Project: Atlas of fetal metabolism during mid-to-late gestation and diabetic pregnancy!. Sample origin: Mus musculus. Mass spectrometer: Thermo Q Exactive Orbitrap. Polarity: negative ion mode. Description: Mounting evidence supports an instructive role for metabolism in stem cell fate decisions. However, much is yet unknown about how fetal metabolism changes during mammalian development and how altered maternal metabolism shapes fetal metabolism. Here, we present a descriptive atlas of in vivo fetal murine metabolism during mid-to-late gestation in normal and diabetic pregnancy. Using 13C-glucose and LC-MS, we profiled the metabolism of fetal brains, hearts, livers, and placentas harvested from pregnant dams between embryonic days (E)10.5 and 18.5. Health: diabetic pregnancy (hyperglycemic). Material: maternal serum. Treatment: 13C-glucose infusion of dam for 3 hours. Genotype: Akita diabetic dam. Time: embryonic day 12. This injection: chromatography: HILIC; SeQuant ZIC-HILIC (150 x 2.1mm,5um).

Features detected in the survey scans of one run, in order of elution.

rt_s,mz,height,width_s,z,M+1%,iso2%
432,215.0740,3.3e5,36,-,-,-
432,221.1371,3.3e5,36,-,-,-
432,318.0941,2.4e5,18,-,-,-
432,89.0133,2.0e5,15,-,-,-
432,223.0115,1.9e5,36,-,-,-
432,218.0054,1.7e5,42,-,-,-
432,171.0047,1.3e5,15,-,-,-
432,223.1353,1.3e5,21,-,-,-
432,233.0420,1.1e5,30,-,-,-
432,468.1466,1.0e5,18,-,-,-
432,370.0947,9.1e4,18,-,-,-
432,289.9941,7.4e4,53,-,-,-
435,214.9455,6.3e5,18,-,-,-
435,214.9905,2.8e5,27,-,-,-
435,288.0840,2.6e5,21,-,-,-
435,215.0777,2.6e5,18,-,-,-
435,179.0297,2.4e5,32,-,-,-
435,179.0459,2.2e5,21,-,-,-
435,215.0112,2.2e5,18,-,-,-
435,282.0505,1.5e5,21,-,-,-
435,223.0827,1.4e5,36,-,-,-
435,221.0090,1.4e5,33,-,-,-
435,185.1103,1.1e5,142,-,-,-
435,218.1265,8.3e4,36,-,-,-
435,285.0738,7.6e4,15,-,-,-
435,284.2662,6.9e4,30,-,-,-
437,282.0639,6.3e5,24,1,22,16
437,334.1240,5.3e5,24,1,28,20
437,220.9658,3.0e5,24,-,-,-
437,103.0384,2.8e5,133,-,-,-
437,310.1136,2.6e5,15,-,-,-
437,340.1440,2.6e5,18,1,34,-
437,73.0279,2.5e5,36,-,-,-
437,216.9457,2.3e5,45,-,-,-
437,217.0741,2.1e5,27,-,-,-
437,99.0071,1.8e5,36,-,-,-
437,131.0428,1.5e5,15,-,-,-
437,141.0152,1.5e5,32,-,-,-
437,390.1420,1.2e5,36,-,-,-
437,462.1266,1.2e5,15,-,-,-
437,378.1388,1.0e5,30,-,-,-
437,279.0755,8.9e4,15,-,-,-
437,281.0256,7.6e4,15,-,-,-
437,145.0287,7.4e4,29,-,-,-
437,170.1169,7.0e4,12,-,-,-
437,88.0297,6.2e4,12,-,-,-
440,125.0227,4.7e5,30,-,-,-
440,100.0289,4.3e5,33,-,-,-
440,91.0488,4.2e5,21,-,-,-
440,179.0794,3.4e5,24,1,20,-
440,123.9990,3.4e5,27,-,-,-
440,166.0607,3.2e5,27,-,-,-
440,277.0574,3.2e5,12,-,-,-
440,89.0317,2.8e5,27,-,-,-
440,438.1473,2.7e5,18,-,-,-
440,215.9984,2.5e5,39,-,-,-
440,217.1147,2.2e5,45,-,-,-
440,386.1443,2.0e5,15,-,-,-
440,187.0786,1.9e5,30,-,-,-
440,179.0622,1.9e5,24,-,-,-
440,134.0433,1.8e5,27,-,-,-
440,268.1024,1.7e5,15,-,-,-
440,511.1579,1.7e5,15,-,-,-
440,89.0256,1.5e5,24,-,-,-
440,76.0379,1.5e5,27,-,-,-
440,305.1171,1.4e5,27,-,-,-
440,255.0755,1.4e5,12,-,-,-
440,101.0334,1.3e5,27,-,-,-
440,92.0421,1.2e5,27,-,-,-
440,269.0863,1.1e5,27,-,-,-
440,71.0185,1.1e5,24,-,-,-
440,182.9881,1.1e5,51,-,-,-
440,119.0468,1.1e5,30,-,-,-
440,294.0272,9.4e4,24,-,-,-
440,161.0660,7.8e4,27,-,-,-
440,103.0205,7.6e4,27,-,-,-
440,337.1341,6.0e4,15,-,-,-
443,432.1270,5.5e5,18,1,36,30
443,146.0434,5.3e5,36,-,-,-
443,117.0361,5.1e5,30,-,-,-
443,124.0095,4.9e5,26,1,14,-
443,309.1200,4.9e5,24,-,-,-
443,89.0411,4.2e5,32,-,-,-
443,179.0276,3.5e5,18,-,-,-
443,298.1126,3.3e5,33,-,-,-
443,299.0967,2.8e5,26,-,-,-
443,335.0936,2.5e5,29,-,-,-
443,148.0500,2.3e5,29,-,-,-
443,89.0451,2.2e5,30,-,-,-
443,251.0163,2.0e5,18,-,-,-
443,145.0529,1.9e5,21,-,-,-
443,87.0346,1.8e5,30,-,-,-
443,113.0094,1.6e5,27,-,-,-
443,225.0602,1.6e5,27,-,-,-
443,187.0708,1.5e5,21,-,-,-
443,92.0231,1.5e5,27,-,-,-
443,185.0467,1.5e5,27,-,-,-
443,101.0114,1.4e5,27,-,-,-
443,99.0434,1.3e5,27,-,-,-
443,215.9526,1.3e5,15,-,-,-
443,303.1103,1.3e5,24,-,-,-
443,119.0190,1.2e5,24,-,-,-
443,498.1378,1.1e5,29,-,-,-
443,71.0057,1.0e5,33,-,-,-
443,225.0704,9.4e4,18,-,-,-
443,125.9856,9.2e4,12,-,-,-
443,118.0253,8.2e4,21,-,-,-
443,71.0281,7.8e4,21,-,-,-
443,171.1376,7.5e4,32,-,-,-
443,112.0149,7.5e4,27,-,-,-
443,161.0216,7.4e4,18,-,-,-
443,81.0330,6.6e4,21,-,-,-
447,121.0400,5.9e5,26,-,-,-
447,90.0172,5.3e5,30,-,-,-
447,132.0366,4.9e5,30,-,-,-
447,370.1542,4.0e5,27,-,-,-
447,150.0471,3.9e5,30,-,-,-
447,83.0122,3.6e5,36,-,-,-
447,214.9508,3.0e5,21,-,-,-
447,86.0312,2.9e5,27,-,-,-
447,228.0803,2.8e5,30,-,-,-
447,133.0400,2.8e5,33,-,-,-
447,151.0504,2.7e5,24,-,-,-
447,72.9915,2.3e5,36,-,-,-
447,327.0666,2.2e5,18,-,-,-
447,147.0467,2.2e5,27,-,-,-
447,96.0156,2.1e5,33,-,-,-
447,112.0499,2.0e5,47,-,-,-
447,87.0256,1.5e5,24,-,-,-
447,505.1037,1.5e5,15,-,-,-
447,300.1001,1.4e5,24,-,-,-
447,435.1369,1.2e5,12,-,-,-
447,126.0261,1.2e5,21,-,-,-
447,301.1037,8.2e4,15,-,-,-
447,308.0725,7.6e4,15,-,-,-
449,145.0143,6.1e5,15,-,-,-
449,123.9868,5.3e5,15,-,-,-
449,222.0606,5.3e5,30,1,23,-
449,125.0027,4.6e5,21,-,-,-
449,179.0818,3.3e5,29,-,-,-
449,75.0072,3.1e5,44,-,-,-
449,124.0254,3.1e5,9,-,-,-
449,178.9902,2.9e5,24,-,-,-
449,123.9947,2.5e5,18,-,-,-
449,89.0002,2.5e5,27,-,-,-
449,165.0572,1.9e5,30,-,-,-
449,526.1164,1.6e5,18,-,-,-
449,152.0539,1.6e5,30,-,-,-
449,112.9905,1.5e5,27,-,-,-
449,185.1014,1.5e5,27,-,-,-
449,145.0484,1.4e5,18,-,-,-
449,92.0429,1.4e5,24,-,-,-
449,382.0464,1.4e5,26,-,-,-
449,92.0093,1.4e5,24,-,-,-
449,113.0360,1.4e5,21,-,-,-
449,101.0343,1.4e5,27,-,-,-
449,97.0189,1.3e5,30,-,-,-
449,185.0078,1.3e5,21,-,-,-
449,100.9959,1.2e5,21,-,-,-
449,118.9992,1.1e5,18,-,-,-
449,119.0480,1.1e5,24,-,-,-
449,71.0191,1.0e5,21,-,-,-
449,417.1859,1.0e5,15,-,-,-
449,288.0744,1.0e5,12,-,-,-
449,135.0467,9.6e4,21,-,-,-
449,471.0678,8.3e4,15,-,-,-
449,107.0333,8.1e4,27,-,-,-
449,153.0571,7.6e4,24,-,-,-
449,272.9989,7.2e4,15,-,-,-
449,239.1389,6.8e4,118,-,-,-
452,372.1275,5.9e5,45,-,-,-
452,146.0575,4.5e5,18,-,-,-
452,242.0503,3.7e5,15,-,-,-
452,124.0241,3.3e5,24,-,-,-
452,124.0149,3.3e5,12,-,-,-
452,270.0754,2.6e5,18,-,-,-
452,492.1176,1.7e5,26,-,-,-
452,248.0705,1.6e5,15,-,-,-
452,202.0707,1.4e5,18,-,-,-
452,97.0278,1.4e5,36,-,-,-
452,125.0338,1.3e5,21,-,-,-
452,173.0439,1.3e5,21,-,-,-
452,77.0138,9.5e4,32,-,-,-
452,195.1210,8.4e4,15,-,-,-
455,193.0339,5.5e5,18,-,-,-
455,145.0541,4.9e5,18,-,-,-
455,113.0339,4.9e5,18,-,-,-
455,547.1656,4.8e5,24,-,-,-
455,376.1335,4.4e5,36,-,-,-
455,548.1696,3.3e5,21,-,-,-
455,549.1725,3.0e5,24,-,-,-
455,188.1024,3.0e5,18,-,-,-
455,314.1175,2.8e5,15,-,-,-
455,550.1759,2.7e5,24,1,51,-
455,555.1924,2.1e5,32,-,-,-
455,556.1955,2.0e5,24,-,-,-
455,89.0325,1.9e5,12,-,-,-
455,552.1861,1.9e5,26,-,-,-
455,167.0420,1.9e5,18,-,-,-
455,191.0546,1.8e5,21,-,-,-
